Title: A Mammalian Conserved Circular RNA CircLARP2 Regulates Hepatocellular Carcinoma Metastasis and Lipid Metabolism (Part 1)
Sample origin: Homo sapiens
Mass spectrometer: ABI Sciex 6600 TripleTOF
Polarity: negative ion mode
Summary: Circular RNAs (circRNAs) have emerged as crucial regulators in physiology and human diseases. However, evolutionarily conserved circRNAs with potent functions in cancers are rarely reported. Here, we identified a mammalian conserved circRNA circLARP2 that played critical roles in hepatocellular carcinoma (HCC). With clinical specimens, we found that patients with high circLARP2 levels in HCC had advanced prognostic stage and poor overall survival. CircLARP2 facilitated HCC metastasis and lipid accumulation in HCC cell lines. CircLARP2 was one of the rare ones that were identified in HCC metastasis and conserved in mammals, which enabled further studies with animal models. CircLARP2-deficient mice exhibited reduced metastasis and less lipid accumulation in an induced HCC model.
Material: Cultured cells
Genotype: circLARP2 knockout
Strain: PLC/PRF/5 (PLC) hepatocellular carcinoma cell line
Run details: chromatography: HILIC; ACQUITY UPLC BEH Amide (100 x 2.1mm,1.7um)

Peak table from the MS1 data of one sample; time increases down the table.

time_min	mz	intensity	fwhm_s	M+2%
1.92	885.5507	1.5e3	20	-
1.92	357.1019	1.1e3	11	-
1.93	255.2314	2.5e3	20	-
1.93	149.0257	2.3e3	9	-
1.94	132.0478	5.3e3	18	-
1.94	63.9623	1.6e3	16	-
1.94	764.5281	1.3e3	17	-
1.94	220.1489	1.2e3	17	-
1.95	199.1700	1.7e3	40	-
1.95	118.0290	1.2e3	41	-
1.96	746.5229	2.1e3	18	-
1.96	427.2977	1.5e3	15	-
1.96	845.6147	1.4e3	15	-
1.96	788.5404	1.2e3	21	-
1.98	770.5720	3.5e3	18	-
2.01	817.5782	1.5e3	11	-
2.02	179.0342	2.6e3	13	-
2.04	794.5480	1.8e3	24	-
2.04	793.5403	1.4e3	24	-
2.05	367.1124	1.7e3	20	-
2.05	119.0496	1.4e3	25	-
2.06	250.1448	1.6e3	46	-
2.06	114.9350	1.3e3	38	-
2.06	730.5501	1.2e3	14	-
2.06	762.5282	1.1e3	9	-
2.10	791.5691	3.1e3	15	-
2.10	714.5105	1.9e3	26	-
2.10	885.5523	1.7e3	24	-
2.10	883.5365	1.4e3	27	-
2.10	764.5305	1.4e3	8	-
2.11	77.0393	2.0e3	14	-
2.11	477.1068	1.8e3	13	-
2.11	203.0319	1.5e3	17	-
2.11	137.0828	1.5e3	13	-
2.11	820.5759	1.5e3	5	-
2.11	764.5441	1.5e3	16	-
2.11	265.0475	1.0e3	8	-
2.12	819.5950	3.9e3	25	-
2.12	94.9802	2.1e3	25	-
2.12	509.1340	1.1e3	8	-
2.12	761.5875	1.1e3	9	-
2.13	385.2525	3.3e3	15	-
2.13	387.0982	1.6e3	17	-
2.14	173.1178	3.2e3	21	-
2.14	76.9695	2.8e3	58	-
2.14	128.0495	2.1e3	46	-
2.14	883.5366	1.3e3	21	-
2.16	450.0945	7.0e3	17	-
2.16	447.1206	2.2e3	12	-
2.17	423.0763	2.5e3	30	42
2.17	169.0975	2.2e3	25	-
2.17	249.0650	2.1e3	5	-
2.17	149.0601	1.1e3	37	-
2.17	174.0555	1.1e3	17	-
2.18	393.0447	1.7e3	10	-
2.18	179.0337	1.6e3	15	-
2.18	234.0628	1.3e3	8	-
2.18	753.2247	1.1e3	12	-
2.18	761.5797	1.0e3	21	-
2.20	87.0082	3.9e3	17	-
2.20	194.0449	3.2e3	12	-
2.20	250.0534	3.1e3	26	-
2.20	428.1113	1.5e3	14	20
2.20	199.1675	1.2e3	12	-
2.20	248.0777	1.0e3	5	-
2.21	419.0692	3.4e3	10	-
2.21	228.1605	1.8e3	10	-
2.21	443.0874	1.8e3	11	26
2.22	415.0942	7.0e3	13	10
2.22	689.1776	6.1e3	7	16
2.22	391.0492	5.7e3	11	-
2.22	721.2019	3.5e3	11	23
2.22	355.0698	3.2e3	8	-
2.23	689.1714	5.6e3	7	17
2.23	355.0739	3.1e3	6	-
2.26	113.0241	1.1e3	27	-
2.26	420.0651	1.1e3	15	-
2.26	341.0869	1.1e3	34	-
2.27	255.1140	2.5e3	8	-
2.27	185.1526	1.4e3	5	-
2.29	128.0512	1.6e3	6	-
2.29	800.5600	1.1e3	5	-
2.30	506.3234	1.8e3	20	-
2.30	225.1126	1.7e3	18	-
2.31	848.5798	1.8e3	5	-
2.31	824.5830	1.5e3	6	-
2.31	580.3620	1.4e3	15	25
2.32	850.6013	1.8e3	6	64
2.32	890.5939	1.4e3	5	-
2.32	220.0847	1.3e3	6	-
2.32	778.5716	1.2e3	7	47
2.34	864.5766	3.5e3	4	-
2.34	866.5907	2.4e3	5	-
2.34	777.5575	1.3e3	6	-
2.34	826.5947	1.2e3	6	-
2.35	774.5489	5.2e3	10	-
2.35	773.5336	2.9e3	6	-
2.35	752.5563	1.3e3	4	-
2.35	754.5779	1.2e3	4	-
2.35	828.6099	1.1e3	5	-
2.36	802.5934	3.0e3	6	-
2.36	840.5754	2.8e3	5	-
2.37	768.5535	5.6e3	6	-
2.37	842.5935	3.7e3	6	-
2.37	292.0707	2.2e3	10	-
2.39	756.5639	2.6e3	5	-
2.39	720.4990	2.5e3	7	-
2.39	847.5905	2.4e3	6	-
2.39	830.5953	2.4e3	7	-
2.39	281.0889	1.9e3	11	-
2.39	124.0514	1.6e3	10	-
2.39	729.5573	1.4e3	4	-
2.39	757.5554	1.2e3	4	-
2.39	832.6102	1.2e3	4	-
2.39	509.2914	1.1e3	15	-
2.40	821.5717	4.7e3	7	-
2.40	498.2879	2.5e3	12	30
2.40	758.5682	1.9e3	7	-
2.40	814.5596	1.3e3	4	-
2.40	281.2475	1.1e3	10	-
2.41	764.5232	8.8e3	4	-
2.41	766.5369	8.4e3	8	-
2.41	301.1595	4.5e3	13	-
2.41	794.5453	4.4e3	6	-
2.41	256.0946	3.6e3	10	-
2.41	726.5428	2.9e3	9	-
2.41	822.5651	2.3e3	7	-
2.41	255.2311	1.7e3	25	-
2.41	796.5514	1.4e3	9	-
2.41	732.4919	1.1e3	6	-
2.42	762.5193	7.5e3	7	-
2.42	804.5837	6.7e3	6	-
2.42	730.5425	6.2e3	6	-
2.42	700.5246	5.5e3	7	-
2.42	301.1565	4.3e3	10	-
2.42	776.5551	3.3e3	13	-
2.42	166.0538	2.1e3	15	-
2.42	699.5013	2.1e3	7	-
2.42	671.4717	1.7e3	6	-
2.42	673.4879	1.6e3	5	-
2.42	509.2861	1.1e3	17	-
2.44	793.5400	4.0e3	6	-
2.44	740.5275	3.9e3	6	-
2.44	702.5371	3.6e3	5	-
2.44	645.4515	1.4e3	3	-
2.44	480.3083	1.4e3	23	-
2.44	267.1689	1.4e3	8	-
2.44	885.5491	1.2e3	15	-
2.44	478.2889	1.1e3	6	-
2.45	738.5123	5.0e3	7	-
2.45	740.5208	3.6e3	7	-
2.45	763.5358	3.0e3	4	-
2.45	672.4951	1.9e3	5	-
2.45	741.5224	1.7e3	7	-
2.45	580.3647	1.4e3	14	-
2.45	159.1015	1.1e3	10	-
2.46	690.5047	4.9e3	7	9
2.46	119.0505	1.6e3	16	-
2.47	688.4929	6.2e3	8	-
2.47	690.5108	4.7e3	5	10
2.47	689.4934	2.4e3	6	-
2.47	736.5101	1.9e3	7	-
2.47	117.0548	1.1e3	17	-
2.48	147.0444	4.0e3	23	-
2.48	148.0402	2.5e3	16	-
2.48	662.4795	2.2e3	3	-
2.48	554.3454	1.1e3	13	-
2.52	138.0188	1.8e3	45	-
2.53	214.1438	1.5e3	9	-
2.53	721.2015	1.1e3	5	-
2.55	141.0162	4.6e3	59	-
2.55	171.0589	3.0e3	10	-
2.55	521.1364	1.1e3	7	-
2.56	415.0936	6.3e3	7	-
2.56	355.0733	3.1e3	8	-
2.56	128.0101	2.5e3	5	-
2.56	484.0918	2.3e3	4	-
2.56	434.0406	1.4e3	8	-
2.57	391.0497	6.8e3	9	35
2.57	74.0065	5.1e3	8	-
2.61	599.1477	3.2e3	7	-
2.62	217.0014	1.7e3	11	-
2.62	634.4071	1.1e3	6	-
2.62	621.1233	1.0e3	4	-
2.63	509.1097	5.2e3	5	-
2.63	61.0177	4.2e3	69	-
2.63	152.0348	4.0e3	10	-
2.63	131.0706	3.2e3	38	-
2.63	328.0367	2.2e3	6	-
2.63	331.0794	2.0e3	7	-
2.63	510.1214	1.2e3	6	-
2.63	708.4462	1.2e3	5	-
2.64	306.0563	8.3e3	7	-
2.64	325.0649	5.1e3	6	6
2.64	487.1311	3.8e3	6	-
2.64	409.1221	1.7e3	5	-
2.64	375.1405	1.1e3	5	-
2.66	111.0195	7.2e3	10	-
2.66	531.0928	2.8e3	6	-
2.66	110.0237	2.1e3	7	-
2.66	146.9654	1.6e3	15	-
2.66	140.0340	1.5e3	9	-
2.66	547.0646	1.3e3	5	-
2.66	525.0881	1.3e3	6	-
2.66	265.0421	1.3e3	6	-
2.66	429.0963	1.1e3	8	-
2.66	553.0788	1.0e3	3	-
2.67	495.1152	3.3e3	6	-
2.67	153.0307	2.6e3	8	-
2.67	301.0194	1.9e3	6	-
2.67	323.0031	1.4e3	7	-
2.68	761.5799	1.7e3	13	-
2.68	255.2324	1.3e3	8	-
2.68	188.0436	1.3e3	12	-
2.70	234.0973	1.3e3	8	-
2.72	301.1580	2.8e3	11	-
2.72	266.7994	1.2e3	5	-
2.72	183.0048	1.0e3	16	-
2.73	688.5488	2.2e3	8	-
2.73	268.8045	2.0e3	9	-
2.73	197.0299	1.1e3	11	-
2.75	219.1760	1.6e3	14	-
2.75	278.1680	1.3e3	5	-
2.75	107.0363	1.2e3	7	-
2.75	259.1116	1.1e3	3	-
2.76	326.1123	6.5e3	5	-
2.76	518.1462	5.4e3	7	-
2.76	92.9288	2.4e3	7	-
2.76	451.1298	1.8e3	3	-
2.77	112.0509	8.1e3	9	-
2.77	326.1069	6.0e3	7	-
2.77	315.0856	1.5e3	6	-
2.77	122.9749	1.5e3	54	-
2.78	237.0963	3.8e3	5	-
2.78	135.8941	2.9e3	9	-
2.78	552.2759	2.4e3	6	-
2.78	270.8002	2.4e3	9	-
2.78	808.2753	1.5e3	7	-
2.78	440.1389	1.2e3	5	-
2.78	197.8083	1.1e3	3	-
2.78	132.8974	1.1e3	5	-
2.78	290.1062	1.0e3	7	-
2.78	507.3017	1.0e3	4	-
2.79	270.0727	3.2e3	6	-
2.79	268.7988	2.6e3	8	-
2.79	353.0480	2.3e3	8	-
2.79	528.2736	2.2e3	2	-
2.79	182.1539	1.9e3	3	-
2.79	509.2908	1.7e3	4	-
2.79	231.0811	1.6e3	4	-
2.79	363.1027	1.3e3	4	-
2.79	479.1515	1.2e3	5	-
2.80	321.0946	5.2e3	12	-
2.80	255.1155	4.0e3	5	-
2.80	497.1631	2.0e3	4	-
2.80	255.2298	1.8e3	4	-
2.81	333.0900	7.3e3	7	-
2.81	186.0452	4.7e3	20	-
2.81	306.0636	4.5e3	5	-
2.81	270.0774	3.9e3	7	-
2.81	289.1065	3.5e3	8	-
2.81	506.2912	3.0e3	6	-
2.81	168.0654	2.0e3	6	-
2.81	424.1272	1.8e3	9	-
2.81	273.1291	1.8e3	9	-
2.81	517.1439	1.6e3	11	-
2.81	162.8375	1.3e3	12	-
2.82	324.0818	7.2e3	3	-
2.82	394.1158	2.0e3	9	-
2.82	226.1479	1.9e3	5	-
2.82	381.1248	1.7e3	8	-
2.82	248.9677	1.6e3	6	-
2.82	197.0927	1.6e3	12	-
2.82	406.1489	1.3e3	5	-
2.83	213.0161	5.0e3	12	-
2.83	301.1264	4.3e3	5	-
2.83	205.0686	4.2e3	18	-
2.83	203.1101	3.6e3	13	-
2.83	325.0854	3.6e3	4	-
2.83	451.1278	2.9e3	12	-
2.83	99.9255	2.9e3	7	-
2.83	373.1078	2.4e3	11	-
2.83	685.5254	2.1e3	5	-
2.83	152.0326	1.8e3	5	-
2.83	229.0296	1.6e3	8	-
2.83	405.0375	1.4e3	3	-
2.83	198.9531	1.1e3	4	-
2.83	219.1738	1.1e3	15	-
2.84	308.1137	5.1e3	13	-
2.84	215.0137	2.4e3	12	-
2.84	259.1142	1.8e3	8	-
2.84	226.0246	1.6e3	7	-
2.84	177.0368	1.6e3	9	-
2.84	311.1562	1.4e3	7	-
2.84	330.0548	1.3e3	8	-
2.84	322.0952	1.3e3	9	-
2.84	158.9386	1.3e3	29	-
2.84	329.0685	1.2e3	3	-
2.84	480.2895	1.2e3	5	-
2.84	143.1067	1.1e3	14	-
2.84	398.2862	1.1e3	5	-
2.84	392.1403	1.0e3	7	-
2.85	250.0954	3.0e3	3	-
2.85	247.0819	1.8e3	8	-
2.85	690.5669	1.4e3	4	-
2.85	671.2170	1.2e3	8	-
2.85	443.1421	1.2e3	7	-
2.85	363.1188	1.1e3	3	-
2.87	324.0855	8.1e3	5	-
2.87	128.8899	1.5e3	6	-
2.87	315.0863	1.4e3	11	-
2.87	292.0690	1.1e3	3	-
2.88	395.1349	7.3e3	11	-
2.88	211.1056	3.0e3	7	-
2.88	500.1029	2.7e3	4	-
2.88	343.0853	2.7e3	11	-
2.88	405.0421	2.1e3	10	-
2.88	146.8674	2.0e3	8	-
2.88	171.1375	1.9e3	14	-
2.88	499.1024	1.4e3	5	-
2.88	310.0966	1.4e3	9	-
2.88	526.1731	1.3e3	8	-
2.88	347.2433	1.3e3	3	-
2.88	183.0069	1.2e3	10	-
2.89	224.0275	3.3e3	8	-
2.89	227.0114	3.2e3	14	-
2.89	306.0695	3.1e3	7	-
2.89	355.0675	3.0e3	7	-
2.89	518.1435	3.0e3	5	-
2.89	135.8942	2.6e3	37	-
2.89	206.0182	2.2e3	7	-
2.89	713.5595	2.1e3	5	-
2.89	365.1088	1.3e3	7	-
2.89	354.0701	1.2e3	5	-
2.89	440.1376	1.1e3	6	-
2.89	283.0498	1.1e3	5	-
2.90	422.1300	2.6e3	5	-
2.90	353.0512	2.5e3	23	-
2.90	370.0618	2.4e3	11	-
2.90	885.5458	2.1e3	3	-
2.90	325.0904	1.9e3	4	-
2.90	480.1516	1.8e3	13	-
2.90	244.0948	1.6e3	13	-
2.90	160.8415	1.5e3	44	-
2.90	168.0665	1.2e3	4	-
2.90	437.1225	1.2e3	5	-
2.90	413.0702	1.1e3	12	-
2.90	440.1542	1.1e3	5	-
2.90	418.3063	1.0e3	3	-
2.91	406.0391	8.7e3	8	38
2.91	452.1229	8.0e3	15	-
2.91	735.5233	7.3e3	3	-
2.91	211.1092	3.0e3	12	-
2.91	448.0446	1.3e3	10	-
2.91	277.0915	1.1e3	5	-
2.91	183.0247	1.1e3	8	-
2.91	137.0346	1.0e3	10	-
2.92	398.0329	4.6e3	19	-
2.92	327.1382	4.0e3	7	-
2.92	723.5237	3.2e3	6	43
2.92	323.1017	2.6e3	13	-
2.92	405.0471	2.4e3	5	-
2.92	334.1058	2.1e3	3	-
2.92	414.0698	2.1e3	6	-
2.92	762.5933	1.4e3	3	-
2.92	391.0701	1.1e3	7	-
2.92	745.5039	1.1e3	5	-
2.92	797.4898	1.0e3	7	-
2.93	673.5337	5.7e3	3	-
2.93	507.2678	1.4e3	4	-
2.94	345.1477	9.1e3	5	-
2.94	709.5062	5.3e3	4	-
2.94	213.0184	2.6e3	6	-
2.94	711.5068	2.6e3	4	-
2.94	483.2724	2.5e3	3	-
2.94	309.1100	2.4e3	5	-
2.94	311.1621	1.7e3	9	-
2.94	301.1235	1.6e3	3	-
2.94	215.0111	1.3e3	5	-
2.94	257.1098	1.2e3	6	-
2.94	78.9586	1.1e3	31	-
2.94	293.1527	1.0e3	4	-
2.95	323.1054	2.8e3	6	-
2.95	116.9279	2.3e3	26	-
2.95	335.1078	2.3e3	5	-
2.95	492.3508	1.7e3	7	-
2.95	197.9580	1.3e3	27	-
2.95	229.0271	1.1e3	6	-
2.96	198.9537	4.1e3	6	-
2.96	258.9207	1.8e3	13	-
2.96	294.0881	1.7e3	9	-
2.96	312.0748	1.3e3	9	-
2.98	528.3049	1.3e3	5	-
2.99	337.1207	3.2e3	4	-
2.99	478.1524	1.2e3	12	-
3.00	140.0091	4.9e3	6	-
3.00	557.3164	2.9e3	6	-
3.00	514.3062	1.4e3	7	-
3.00	162.8407	1.4e3	8	-
3.00	193.0128	1.2e3	5	-
